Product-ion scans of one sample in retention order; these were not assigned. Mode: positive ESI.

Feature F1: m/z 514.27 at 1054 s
strong (>30%): 295.0871 441.2201 442.1969 496.2546
medium (5-30%): 241.1420 242.0547 296.1485 387.1857 443.2618 450.9498 469.0479 470.2317 471.2488 478.2154 479.2613 495.5923 497.1979
weak (<5%): 184.0761 317.2430 336.3281 352.3831 354.2314 386.0423 409.3344 413.8983 434.2041 452.1895 454.0970 456.3892 460.2818 484.4688 486.9994 491.6607 505.2131

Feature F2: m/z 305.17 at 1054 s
strong (>30%): 287.1017
medium (5-30%): 241.1181 245.0547 247.1325 259.0137 269.0774 286.1735
weak (<5%): 163.0509 187.1716 191.1036 203.1283 204.9639 207.0130 216.9421 230.8801 243.1362 249.1078 251.0883 261.0591 263.1519 277.1538 288.0641

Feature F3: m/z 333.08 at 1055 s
strong (>30%): 315.0771
medium (5-30%): 251.1387 269.1291 271.2561 286.0844 287.0764 288.9954 297.1220 305.0283 314.2734
weak (<5%): 255.2162

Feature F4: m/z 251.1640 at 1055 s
strong (>30%): 233.0264
medium (5-30%): 177.1268 191.0629 201.1865 205.1389 209.0515 215.0760 223.0627
weak (<5%): 109.0265 121.0286 122.9815 151.1588 159.0838 175.1226 179.0509 181.0865 187.1912 190.1185 192.9935 194.9753 207.1586 233.9987

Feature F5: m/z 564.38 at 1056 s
strong (>30%): 529.1821 546.2046 547.2485
medium (5-30%): 331.2169 389.3877 437.1035 447.3076 477.3744 483.3269 501.1483 505.2910 518.2056 518.9798 520.1984 528.1423

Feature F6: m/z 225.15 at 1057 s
strong (>30%): 179.1629 207.0349
medium (5-30%): 137.0066 149.0538 165.1744 181.2160 183.1136 189.1304 197.0432 206.1808 208.1402
weak (<5%): 81.0415 108.9746 139.1162 147.0382 151.1066 161.1270 165.9832 167.0920 169.0629 193.1862

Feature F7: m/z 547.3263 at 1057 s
strong (>30%): 529.0948
medium (5-30%): 215.2392 233.1025 261.1775 269.2622 279.1055 397.2137 419.3165 462.9589 482.9604 485.0261 493.1137 501.1422 502.2139 503.1968 511.1909 529.8232
weak (<5%): 243.1397 251.1694 287.2034 362.9850 365.1378 425.3585 446.3526 465.2355 467.2390 469.1749 477.3594 483.5635 484.1346 496.8774 504.2660 509.9534 511.9940 538.2271 539.2413

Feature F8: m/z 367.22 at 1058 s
strong (>30%): 295.1823 331.0305 349.1074
medium (5-30%): 249.1456 267.2155 277.3001 303.0349 313.2408 321.1267 348.2774
weak (<5%): 231.1255 275.0665 281.1939 285.1064 307.1132 322.2595 323.0984 349.8480 359.1654

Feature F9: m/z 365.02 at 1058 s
strong (>30%): 347.0424
medium (5-30%): 125.0059 202.0177 220.0114 237.1605 305.0338 306.9872 319.0565 322.8407 328.9656 346.0164
weak (<5%): 107.0413 178.0217 219.1316 248.0773 265.0216 276.9586 287.1140 301.0604 311.2073 318.0895 320.1840 321.3145 328.1053 336.9962 347.8163

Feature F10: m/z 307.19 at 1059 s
strong (>30%): 261.0625 289.0807
medium (5-30%): 177.0486 243.1619 247.1138 249.1029 271.1991 279.0349
weak (<5%): 130.1034 165.0015 178.9265 197.1427 201.2048 203.0249 207.2457 215.1243 218.9844 221.1618 231.0873 232.9828 245.0883 251.1253 263.1853 264.9492 275.1931 277.0876 288.2835 290.0096

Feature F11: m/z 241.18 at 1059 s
strong (>30%): 223.0497
medium (5-30%): 121.0243 135.0413 181.1806 195.0627 199.1278 205.2084
weak (<5%): 98.8610 123.0405 125.0707 163.0494 184.9756 213.1428

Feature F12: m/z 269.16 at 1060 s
strong (>30%): 251.0296
medium (5-30%): 165.1207 201.1978 223.1159 225.1591 233.1242
weak (<5%): 137.0083 140.8593 159.0373 163.1586 167.0194 169.0433 179.1231 181.0470 191.2229 195.1218 199.1623 209.1176 213.1692 221.0755 224.2057 227.1034 237.0821 241.0618 252.1396

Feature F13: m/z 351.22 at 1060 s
strong (>30%): 333.0498
medium (5-30%): 224.1817 287.0935 305.0439 315.0607
weak (<5%): 148.8958 205.1201 235.1177 237.1607 255.2351 259.2831 277.0442 291.1570 293.0395 306.0831 307.2380 319.1641 323.1707 332.1293 334.1488

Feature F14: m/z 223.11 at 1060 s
strong (>30%): 162.9853 177.0176 205.0671
medium (5-30%): 164.9298 171.9945 181.1093 195.2132 204.0094
weak (<5%): 101.0278 121.1095 125.0378 136.9823 138.9993 147.0732 147.9155 149.0805 150.9900 164.0246 167.0720 176.1143 179.1265 187.1798 191.1689 193.2196 206.0034 207.2165

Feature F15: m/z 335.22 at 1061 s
strong (>30%): 317.1021
medium (5-30%): 271.0661 275.0357 289.1498 299.1733 307.2684
weak (<5%): 191.2317 201.2312 211.1057 253.0978 257.1248 273.1280 277.0321 281.1812 291.2403 303.2147 318.1421

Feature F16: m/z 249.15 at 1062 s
strong (>30%): 203.0206 231.0822
medium (5-30%): 160.9891 187.1384 189.0706 191.0797 193.0835 205.1852 207.0615 213.1129 216.9711 221.0811 232.0893
weak (<5%): 118.9536 133.0966 139.1297 149.1127 150.9973 153.1217 163.0616 165.0434 171.1819 173.1490 174.9415 177.1439 185.1167 219.0405 234.2417

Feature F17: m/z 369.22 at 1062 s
strong (>30%): 333.0244 351.1286
medium (5-30%): 295.2367 323.1176 350.3389 351.9718
weak (<5%): 241.0364 263.1244 267.2173 277.1775 291.2003 305.0722 309.1382 315.1176 324.0468 325.3127 340.9916

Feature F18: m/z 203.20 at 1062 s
strong (>30%): 161.0802 185.0461
medium (5-30%): 70.9039 95.0934 96.9621 110.9353 119.0672 128.8684 133.0326 144.9546 147.1400 157.1364 159.1587 171.0352 175.1042 188.0887
weak (<5%): 66.9415 82.9930 85.0776 105.0010 124.9591 143.1581 165.1646 201.1416

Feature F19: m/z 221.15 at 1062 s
strong (>30%): 193.0801 203.0334
medium (5-30%): 151.1935 161.2044 163.0995 165.0390 175.0524 177.1812 178.9828 185.0473 189.1417 204.1458
weak (<5%): 83.0362 112.9007 119.0099 120.8888 122.9121 125.0623 132.9009 134.9222 136.1443 138.9973 145.1497 148.0551 149.0925 161.9007 175.9668 178.0000 180.1873 208.9473

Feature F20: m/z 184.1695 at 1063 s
strong (>30%): 111.9715 166.1295
medium (5-30%): 124.0429 127.9926 142.0285
weak (<5%): 55.9297 70.0363 85.9506 99.9093 109.9775 139.1474

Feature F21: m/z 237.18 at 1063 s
strong (>30%): 219.0899
medium (5-30%): 147.0482 163.0984 165.0818 191.0364 201.1291 209.1505
weak (<5%): 149.1326 152.9986 161.1498 167.1383 177.0566 181.0954 195.1878 205.0548 220.0451

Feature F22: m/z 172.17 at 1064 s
strong (>30%): 115.9894 130.0921
weak (<5%): 59.9604

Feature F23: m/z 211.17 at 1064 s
strong (>30%): 137.0557 193.0343
medium (5-30%): 97.0849 122.9863 151.0825 152.1094 153.1510 154.9415 165.0623 169.0518 175.0689 183.0167 190.8390 193.9889 196.1851
weak (<5%): 95.0058 109.0219 135.0207 146.9087 180.9378 189.9563

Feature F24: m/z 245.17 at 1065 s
strong (>30%): 227.0928
medium (5-30%): 185.1644 199.0175 203.0758 206.9548 209.0678 217.1504 228.1395
weak (<5%): 151.0047 160.9733 168.9529 187.1646 189.0296 201.1492 213.0405 223.9112

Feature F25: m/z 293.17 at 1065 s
strong (>30%): 275.1687
medium (5-30%): 219.1901 229.2073 233.0322 247.0914 257.0539 264.9801 276.0261
weak (<5%): 165.0440 166.1392 199.0686 220.1740 220.9751 231.0948 237.1426 239.1041 249.2115 251.2032 261.2150 264.1423

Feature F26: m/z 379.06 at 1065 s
strong (>30%): 251.0619 361.1234
medium (5-30%): 201.0130 235.1617 252.1025 315.1364 333.1763 343.0779 351.1082 360.1165
weak (<5%): 159.1499 161.0811 215.2598 229.2058 234.2109 255.1984 265.2519 276.9748 287.1267 289.1013 305.0051 317.0770 319.1116 321.1122 329.0587 332.3085 335.1831 350.2900 362.0432

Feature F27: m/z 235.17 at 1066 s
strong (>30%): 217.0523
medium (5-30%): 121.0065 161.1030 165.0185 175.2023 177.0688 178.9863 189.0471 191.0322 193.0100 199.0712 207.1196
weak (<5%): 122.9655 134.9069 147.0990 149.1415 151.0239 153.1956 163.0548 171.1753 189.9639 192.1060 218.1729

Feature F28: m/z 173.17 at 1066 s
strong (>30%): 116.0584 130.1113 131.0929
medium (5-30%): 117.0081
weak (<5%): 59.9727

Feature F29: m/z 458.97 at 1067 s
strong (>30%): 304.1810 440.2064 441.0896
medium (5-30%): 259.1662 260.1453 287.0627 287.9906 305.1816 331.1512 332.0035 333.0299 394.9716 396.6891 397.2470 411.4632 413.1146 414.2868 415.1553 421.2529 422.2415 423.2113 431.2003
weak (<5%): 243.0242 267.2230 293.2436 313.0977 398.9333

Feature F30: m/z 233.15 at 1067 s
strong (>30%): 171.1488 191.0323 215.0739
medium (5-30%): 108.9460 121.0133 148.9940 159.0202 173.1866 175.1938 177.1175 187.2357 189.0275 197.1532 205.1361
weak (<5%): 105.0393 107.0650 119.0461 131.0965 133.0550 134.9888 145.0822 161.0238 163.0255 191.9060 216.1349

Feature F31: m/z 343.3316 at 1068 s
strong (>30%): 172.1266 173.1882
medium (5-30%): 326.1095
weak (<5%): 298.1519 299.1420 300.2386 308.1999 327.1198

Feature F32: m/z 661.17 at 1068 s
strong (>30%): 333.0450 359.1292 385.0926 403.2204 643.1608
medium (5-30%): 545.2025 599.0723 607.0887 615.2834 616.2955 617.2756 625.2540 629.3483 642.0502 644.0917
weak (<5%): 311.2168 335.2313 348.3553 355.1697 371.0609 406.0923 416.3997 426.8917 496.4467 533.2278 547.4927 555.2325 582.9948 600.9776 601.5326 603.3085 607.8321 614.4899 623.4822 652.1989

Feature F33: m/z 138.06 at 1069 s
strong (>30%): 95.9387 96.9169 109.8645 120.0476 120.9913
medium (5-30%): 83.0882 94.0242 108.0560 122.9427
weak (<5%): 68.0833

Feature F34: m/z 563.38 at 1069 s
strong (>30%): 545.1477
medium (5-30%): 308.0789 375.1441 435.1757 436.2479 477.2669 503.3390 505.4063 514.7918 516.6856 517.2780 518.3517 520.1582 527.0027 528.1661 535.2280 546.0468
weak (<5%): 271.1921 294.1642 353.2626 362.7632 397.2365 399.3065 419.0781 431.2375 437.1181 463.2038 471.9463 486.4661 489.4188 499.0131 507.0578 519.4579 527.6056 531.4789 544.5347

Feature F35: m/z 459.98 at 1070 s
strong (>30%): 441.1282 442.0759
medium (5-30%): 288.0024 304.0686 305.1724 306.1582 331.1808 332.0321 333.0668 385.1914 396.1814 396.9450 413.2526 415.1371 423.2293 443.1760

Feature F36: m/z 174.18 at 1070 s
strong (>30%): 117.0012 118.0278 130.0919 131.0537 132.1128
medium (5-30%): 116.0513
weak (<5%): 59.9668 156.0313

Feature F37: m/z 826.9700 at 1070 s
strong (>30%): 808.2178 808.9652
medium (5-30%): 268.1773 332.0323 411.1205 436.0549 487.0226 489.2007 509.8158 516.2268 569.4011 595.1893 597.3602 601.1998 603.6692 641.4139 651.5447 653.4812 655.4518 655.9985 661.0321 667.2167 670.3936 671.9169 698.2571 699.4462 708.2795 709.2902 713.1028 744.4146 765.8638 780.0052 790.7822 794.5261 795.5335 809.5173

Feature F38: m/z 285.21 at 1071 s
strong (>30%): 267.0632
medium (5-30%): 225.0349 239.1572 249.1113 257.0066
weak (<5%): 147.1036 159.1395 189.0846 196.9510 201.1219 211.2130 229.0992 243.1008 252.9128 268.2135

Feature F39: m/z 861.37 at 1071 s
strong (>30%): 733.4561 825.2620 826.2570 842.7702 843.3365 851.7552
medium (5-30%): 358.2048 421.0381 467.0376 487.3164 512.1498 549.3424 653.4500 660.9584 671.5027 687.0800 704.2214 734.1244 753.3455 769.0018 789.1796 830.0633
weak (<5%): 611.2500 715.8687 745.3700 815.1667 816.5834

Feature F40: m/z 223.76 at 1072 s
strong (>30%): 163.0979 205.0228
medium (5-30%): 137.0739 149.0063 164.0568 165.1234 167.1611 172.1413 177.0899 178.1132 181.1154 182.8216 187.1585 195.0920 206.0390
weak (<5%): 95.0086 108.9831 121.0867 123.0078 124.9014 127.1583 134.8525 150.8308 152.9235 159.1552 168.0527 173.1216 179.1355 180.2025 182.0882 203.2068 207.2356

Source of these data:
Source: Spheciospongia vesparium
MS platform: 7T LTQ FT Ultra, Thermo Fisher Scientific
Treatment: exhalent seawater
Setting: near-shore hard bottom reef
Material: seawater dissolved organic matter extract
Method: reverse phase LC, positive ESI, FT-ICR
Project: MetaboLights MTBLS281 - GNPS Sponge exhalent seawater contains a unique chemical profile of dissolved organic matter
